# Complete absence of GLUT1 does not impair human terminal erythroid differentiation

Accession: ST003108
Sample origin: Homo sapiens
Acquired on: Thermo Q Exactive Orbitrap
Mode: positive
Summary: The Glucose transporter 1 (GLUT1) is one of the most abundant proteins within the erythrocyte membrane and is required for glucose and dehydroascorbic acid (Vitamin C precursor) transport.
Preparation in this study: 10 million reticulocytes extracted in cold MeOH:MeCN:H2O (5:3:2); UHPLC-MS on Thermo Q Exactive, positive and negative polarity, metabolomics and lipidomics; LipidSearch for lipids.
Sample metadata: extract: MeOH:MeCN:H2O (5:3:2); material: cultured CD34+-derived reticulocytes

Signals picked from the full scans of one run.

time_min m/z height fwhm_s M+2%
2.34 762.503 9.8e3 12 -
2.35 321.240 8.4e4 3 -
2.35 425.338 6.5e4 3 -
2.35 425.214 5.5e4 2 -
2.35 403.357 5.4e4 3 -
2.35 480.344 5.2e4 15 -
2.35 281.247 4.7e4 2 -
2.35 299.258 4.1e4 3 -
2.35 575.514 2.3e4 4 -
2.35 772.548 1.3e4 22 -
2.35 502.326 1.2e4 11 -
2.35 414.269 9.8e3 8 -
2.35 711.540 9.8e3 9 -
2.35 753.587 9.5e3 7 -
2.35 794.528 9.4e3 6 -
2.35 345.238 8.6e3 2 -
2.35 352.291 8.4e3 4 -
2.35 272.258 7.2e3 4 -
2.36 711.407 4.3e4 2 -
2.36 283.224 3.3e4 3 -
2.36 840.522 7.9e3 5 -
2.37 96.922 7.8e3 10 -
2.37 117.102 7.1e3 5 -
2.38 637.493 2.5e5 2 -
2.38 87.092 1.4e5 9 -
2.38 659.475 1.3e5 2 -
2.38 682.551 8.0e4 2 -
2.38 541.352 2.4e4 2 -
2.38 114.103 2.4e4 4 -
2.38 101.108 1.8e4 8 -
2.38 383.330 1.4e4 4 -
2.38 127.106 1.1e4 16 -
2.38 179.129 1.0e4 8 -
2.38 218.920 7.1e3 4 -
2.38 144.102 6.9e3 2 -
2.38 401.341 1.5e5 3 -
2.38 796.518 1.8e4 32 -
2.38 622.407 1.4e4 5 -
2.38 694.464 1.2e4 5 -
2.38 340.393 1.1e4 5 -
2.38 563.330 8.2e3 9 -
2.38 142.097 7.8e3 10 -
2.38 204.123 7.2e3 7 -
2.38 254.157 7.1e3 5 -
2.38 200.972 6.2e3 2 -
2.39 363.250 1.3e4 3 -
2.39 142.111 6.5e3 4 -
2.40 542.425 2.0e4 2 -
2.40 614.339 1.8e4 11 -
2.40 739.509 1.4e4 15 -
2.41 104.107 2.8e4 4 -
2.41 498.399 2.3e4 2 -
2.42 281.051 2.7e5 2 14
2.42 167.055 2.6e5 2 -
2.42 298.081 2.2e5 2 -
2.42 501.086 2.1e5 2 27
2.42 224.063 1.8e5 2 -
2.42 299.079 1.7e5 2 -
2.42 322.077 1.0e5 2 -
2.42 248.059 9.2e4 2 -
2.42 355.069 8.8e4 2 -
2.42 207.033 7.7e4 2 -
2.42 150.044 6.4e4 2 -
2.42 71.061 5.2e4 12 -
2.42 299.061 4.9e4 2 -
2.42 429.088 4.8e4 2 -
2.42 241.074 4.8e4 2 -
2.42 489.106 3.9e4 2 -
2.42 557.503 3.9e4 5 -
2.42 191.071 3.8e4 2 -
2.42 467.123 3.5e4 2 -
2.42 174.040 3.1e4 2 -
2.42 300.078 2.6e4 2 -
2.42 323.076 2.6e4 2 -
2.42 454.373 2.5e4 3 -
2.42 459.328 2.4e4 2 -
2.42 264.090 2.1e4 2 -
2.42 484.150 1.6e4 2 -
2.42 604.311 1.5e4 12 -
2.42 147.066 1.1e4 16 -
2.42 495.346 6.0e4 2 -
2.42 415.302 3.4e4 2 -
2.42 326.341 2.9e4 3 -
2.42 410.347 1.9e4 2 -
2.42 438.378 9.4e3 8 -
2.42 128.082 6.7e3 6 -
2.43 327.250 6.8e4 2 -
2.43 305.268 2.5e4 2 -
2.43 116.144 2.3e4 15 -
2.43 530.323 2.2e4 3 -
2.43 366.321 1.5e4 3 -
2.43 394.352 1.2e4 9 -
2.43 165.991 7.4e3 8 -
2.44 283.224 6.9e4 2 -
2.44 131.533 1.3e4 42 -
2.44 646.277 1.1e4 10 -
2.45 70.066 4.9e4 23 -
2.45 259.205 1.4e4 2 -
2.45 82.066 9.3e3 7 -
2.45 778.534 8.8e3 7 -
2.45 760.489 8.2e3 12 -
2.45 204.123 7.6e3 3 -
2.46 545.310 1.6e5 2 -
2.46 657.435 1.4e5 2 -
2.46 695.390 1.4e5 2 -
2.46 702.493 1.2e5 2 -
2.46 601.372 1.2e5 2 -
2.46 267.122 8.5e4 2 -
2.46 323.185 6.3e4 2 -
2.46 489.247 4.6e4 1 -
2.46 527.299 3.2e4 1 -
2.46 107.049 2.2e4 2 -
2.46 466.292 2.7e4 4 -
2.46 123.067 6.2e3 4 -
2.47 677.401 1.8e4 3 -
2.47 259.169 1.6e4 3 -
2.47 111.522 7.6e3 12 -
2.47 728.519 6.2e3 3 -
2.48 600.467 4.7e4 4 -
2.48 393.308 2.9e4 2 -
2.48 605.423 2.1e4 4 -
2.48 562.326 2.1e4 9 -
2.48 527.379 1.1e4 9 -
2.49 556.441 9.4e4 3 -
2.49 561.396 4.2e4 2 -
2.49 738.505 2.8e4 15 -
2.49 480.308 2.4e4 3 -
2.49 836.615 1.1e4 36 -
2.49 829.554 9.7e3 21 -
2.49 274.273 8.3e3 3 -
2.49 836.667 8.1e3 16 -
2.49 514.376 8.0e3 4 -
2.49 711.540 7.9e3 8 -
2.49 494.840 7.7e3 3 -
2.49 707.540 7.6e3 5 -
2.49 304.299 7.4e3 3 -
2.49 794.528 6.2e3 4 -
2.50 512.415 1.6e5 3 -
2.50 517.370 6.4e4 3 -
2.50 688.519 2.2e4 2 -
2.50 119.090 1.0e4 84 -
2.50 206.067 6.5e3 9 -
2.51 468.389 2.4e5 3 5
2.51 601.352 1.1e5 2 -
2.51 561.360 9.8e4 2 -
2.51 505.297 4.5e4 2 -
2.51 496.420 3.6e4 3 -
2.51 644.493 2.9e4 4 -
2.51 540.446 1.6e4 3 -
2.51 649.449 1.4e4 3 -
2.51 544.339 9.9e3 2 -
2.51 450.815 8.2e3 2 -
2.51 424.362 2.3e5 3 3
2.51 473.344 1.5e5 3 -
2.51 195.123 5.3e4 3 -
2.51 452.394 5.2e4 3 -
2.51 802.533 2.3e4 15 -
2.51 407.335 2.0e4 2 -
2.51 828.550 1.8e4 23 -
2.51 239.149 1.7e4 2 -
2.51 772.582 9.6e3 12 -
2.51 472.827 9.6e3 6 -
2.51 773.552 8.9e3 3 -
2.51 797.523 8.4e3 8 -
2.52 385.292 2.4e5 3 -
2.52 380.336 1.8e5 3 -
2.52 408.368 8.7e4 3 -
2.52 363.310 8.2e4 3 -
2.52 364.341 5.7e4 3 -
2.52 401.341 5.2e4 3 -
2.52 399.358 2.3e4 2 -
2.52 318.167 7.4e3 19 -
2.52 413.286 6.8e3 3 -
2.53 341.266 1.9e5 3 -
2.53 336.310 5.9e4 3 -
2.53 319.284 3.7e4 5 -
2.53 508.303 1.2e4 3 -
2.53 320.315 1.0e4 5 -
2.53 130.086 9.8e3 20 -
2.53 798.596 8.4e3 30 -
2.53 397.343 6.6e3 3 -
2.54 372.358 7.8e4 3 -
2.54 365.256 2.4e4 2 -
2.54 107.071 1.1e4 3 -
2.54 139.098 9.1e3 8 -
2.54 132.102 6.5e3 8 -
2.55 336.325 3.8e4 3 -
2.55 376.318 2.4e4 2 -
2.55 180.096 2.1e4 15 -
2.55 312.326 1.0e4 3 -
2.55 389.111 8.1e3 18 -
2.56 552.328 1.2e4 3 -
2.56 352.290 9.5e3 20 -
2.56 809.645 6.6e3 12 -
2.56 454.292 2.5e4 4 -
2.57 336.277 1.1e4 18 -
2.57 289.177 7.3e3 26 -
2.57 96.922 7.2e3 13 -
2.58 790.535 1.1e5 23 -
2.58 112.051 2.8e4 10 -
2.58 352.320 1.9e4 2 -
2.58 374.302 1.5e4 3 -
2.58 98.048 1.3e4 11 -
2.58 383.330 1.1e4 6 -
2.58 82.066 1.1e4 8 -
2.58 180.124 1.1e4 8 -
2.58 123.075 1.0e4 13 -
2.58 786.653 9.5e3 17 -
2.58 139.050 7.9e3 8 -
2.58 89.072 7.1e3 5 -
2.58 174.090 6.7e3 5 -
2.58 178.109 6.3e3 8 -
2.59 179.092 2.5e5 15 -
2.59 341.316 2.3e5 2 -
2.59 363.298 2.0e5 2 -
2.59 297.240 9.1e4 3 -
2.59 137.082 5.3e4 15 -
2.59 386.373 4.0e4 2 -
2.59 275.258 3.0e4 2 -
2.59 134.071 2.4e4 11 -
2.59 702.534 1.9e4 6 -
2.59 439.230 1.7e4 2 -
2.59 813.518 1.4e4 17 -
2.59 707.490 9.0e3 4 -
2.59 127.123 5.4e3 4 -
2.60 73.066 1.2e5 3 -
2.60 85.065 3.3e4 2 -
2.60 137.107 8.1e3 5 -
2.60 374.341 8.0e3 3 -
2.60 69.071 7.1e3 4 -
2.60 241.203 6.9e3 6 -
2.60 108.081 6.7e3 8 -
2.60 176.106 6.2e3 5 -
2.61 169.145 1.7e4 5 -
2.61 139.123 9.5e3 20 -
2.61 142.097 8.8e3 9 -
2.61 691.509 6.4e3 5 -
2.61 202.180 6.1e3 5 -
2.61 128.082 5.7e3 4 -
2.62 614.483 5.3e4 4 -
2.62 300.289 4.3e4 2 -
2.62 311.126 4.1e4 6 -
2.62 658.509 2.9e4 4 -
2.62 812.515 2.6e4 17 -
2.62 480.308 2.0e4 6 -
2.62 773.622 1.2e4 34 -
2.62 636.458 1.2e4 17 -
2.62 663.465 1.1e4 5 -
2.62 838.556 1.0e4 11 -
2.62 282.136 9.8e3 3 -
2.62 728.558 8.1e3 16 -
2.62 215.089 6.3e3 6 -
2.62 770.597 6.3e3 5 -
2.62 170.154 5.8e3 5 -
2.62 619.438 2.0e4 4 -
2.62 747.568 7.5e3 11 -
2.62 753.587 6.1e3 4 -
2.63 115.574 7.7e3 8 -
2.63 126.091 6.5e3 3 -
2.64 223.988 9.0e4 47 -
2.64 791.538 5.8e4 23 -
2.64 110.522 2.1e4 35 -
2.64 390.313 1.8e4 3 -
2.64 200.972 1.2e4 35 -
2.64 357.802 1.1e4 23 -
2.64 441.297 6.1e3 4 -
2.65 526.431 1.3e5 4 6
2.65 718.537 8.7e4 31 -
2.65 570.457 7.8e4 4 -
2.65 531.386 5.0e4 4 -
2.65 182.962 3.8e4 36 -
2.65 575.412 3.3e4 4 -
2.65 520.339 3.0e4 4 -
2.65 87.081 2.3e4 45 -
2.65 544.339 1.4e4 5 -
2.65 224.128 1.3e4 58 -
2.65 612.181 1.2e4 14 -
2.65 841.574 6.4e3 5 -
2.65 254.157 6.1e3 4 -
2.66 482.404 2.0e5 3 6
2.66 487.360 1.2e5 3 5
2.66 466.410 5.1e4 3 -
2.66 610.183 3.5e4 14 -
2.66 510.436 3.2e4 3 -
2.66 690.506 1.4e4 24 -
2.66 554.462 1.2e4 2 -
2.66 411.739 6.4e3 4 -
2.67 399.307 2.8e5 4 -
2.67 394.352 2.5e5 3 -
2.67 438.378 2.2e5 3 4
2.67 422.383 1.1e5 3 -
2.67 377.325 9.1e4 4 -
2.67 427.389 8.3e4 3 -
2.67 195.122 5.1e4 4 -
2.67 178.990 1.8e4 37 -
2.67 239.148 1.5e4 3 -
2.67 449.371 1.5e4 4 -
2.67 465.378 1.3e4 3 -
2.67 415.281 9.5e3 2 -
2.67 503.333 7.8e3 2 -
2.67 73.029 6.2e3 7 -
2.67 151.096 8.9e4 4 -
2.67 425.286 2.5e4 3 -
2.68 311.255 1.1e5 4 -
2.68 350.326 9.9e4 4 -
2.68 575.477 7.9e4 4 -
2.68 378.357 7.4e4 4 -
2.68 333.299 5.1e4 4 -
2.68 597.459 2.4e4 4 -
2.68 421.352 2.3e4 3 -
2.68 334.331 2.1e4 4 -
2.68 107.071 1.6e4 4 -
2.68 748.615 6.7e3 18 -
2.69 223.063 1.9e5 2 -
2.69 537.149 1.2e5 2 29
2.69 355.069 1.0e5 2 23
2.69 575.104 8.5e4 2 36
2.69 519.138 7.4e4 2 32
2.69 224.062 2.8e4 2 -
2.69 281.050 2.7e4 2 -
2.69 149.045 2.3e4 3 -
2.69 445.119 2.3e4 2 -
2.69 225.060 2.1e4 2 -
2.69 322.077 9.8e3 3 -
2.69 298.081 8.4e3 2 -
2.69 111.522 7.9e3 6 -
2.69 396.358 7.9e3 2 -
2.69 137.964 7.0e3 13 -
2.69 90.056 5.4e3 3 -
2.70 248.059 2.5e4 2 -
2.70 90.508 1.3e4 48 -
2.70 117.102 8.3e3 38 -
2.71 368.424 2.5e4 14 -
2.71 289.273 1.2e4 14 -
2.71 720.544 1.1e4 24 -
2.71 611.184 1.7e4 15 -
2.71 369.261 1.4e4 2 -
2.71 872.536 9.2e3 35 -
2.71 327.300 8.6e3 2 -
2.71 165.991 7.8e3 15 -
2.71 106.040 6.3e3 5 -
2.72 100.510 1.0e4 29 -
2.73 340.357 9.0e4 4 -
2.73 904.474 8.0e3 20 -
2.73 381.329 6.5e3 3 -
2.73 68.994 6.3e3 3 -
2.74 369.428 6.8e3 6 -
2.74 398.841 6.3e3 9 -
2.74 367.335 6.0e3 7 -
2.75 113.017 7.4e3 5 -
2.75 227.125 6.1e3 3 -
2.75 146.117 5.8e3 4 -
2.76 755.575 2.3e4 32 -
2.76 110.522 2.0e4 5 -
2.76 385.346 2.0e4 3 -
2.76 224.988 8.9e3 29 -
2.76 882.490 7.6e3 20 -
2.76 805.051 6.8e3 5 -
2.76 753.588 6.4e3 4 -
2.76 165.983 6.0e3 7 -
2.77 393.347 2.9e4 6 -
2.77 433.339 2.5e4 6 -
2.77 355.152 1.9e4 6 -
2.77 820.522 1.5e4 27 -
2.77 786.652 8.0e3 9 -
2.77 431.351 7.4e3 3 -
2.77 783.067 6.7e3 5 -
2.77 109.522 6.1e3 6 -
2.77 414.269 5.5e3 4 -
2.77 407.755 5.1e3 4 -
2.77 256.263 1.6e5 3 -
2.77 418.747 1.1e4 21 -
2.77 144.102 7.8e3 47 -
2.77 202.180 7.2e3 8 -
2.77 128.951 6.2e3 6 -
2.78 767.576 1.1e4 40 -
2.78 98.985 8.5e3 25 -
2.78 456.415 8.2e3 4 -
2.78 730.593 5.6e3 5 -
2.79 407.352 1.9e4 4 -
2.79 111.522 1.1e4 12 -
2.80 140.951 6.6e3 13 -
2.80 434.343 6.5e3 4 -
2.81 282.279 4.3e4 2 -
2.81 170.154 7.4e3 6 -
2.82 228.232 3.2e4 3 -
2.82 110.522 2.5e4 5 -
2.82 160.074 2.0e4 22 -
2.82 179.129 1.3e4 32 -
2.82 130.050 7.2e3 19 -
2.82 129.102 6.1e3 7 -
2.83 87.092 1.2e5 18 -
2.83 98.072 1.1e5 20 -
2.83 153.113 6.8e4 19 -
2.83 109.076 4.8e4 24 -
2.83 138.102 4.4e4 20 -
2.83 205.017 3.3e4 32 -
2.83 112.051 2.9e4 18 -
2.83 86.080 2.0e4 15 -
2.83 177.113 1.9e4 22 -
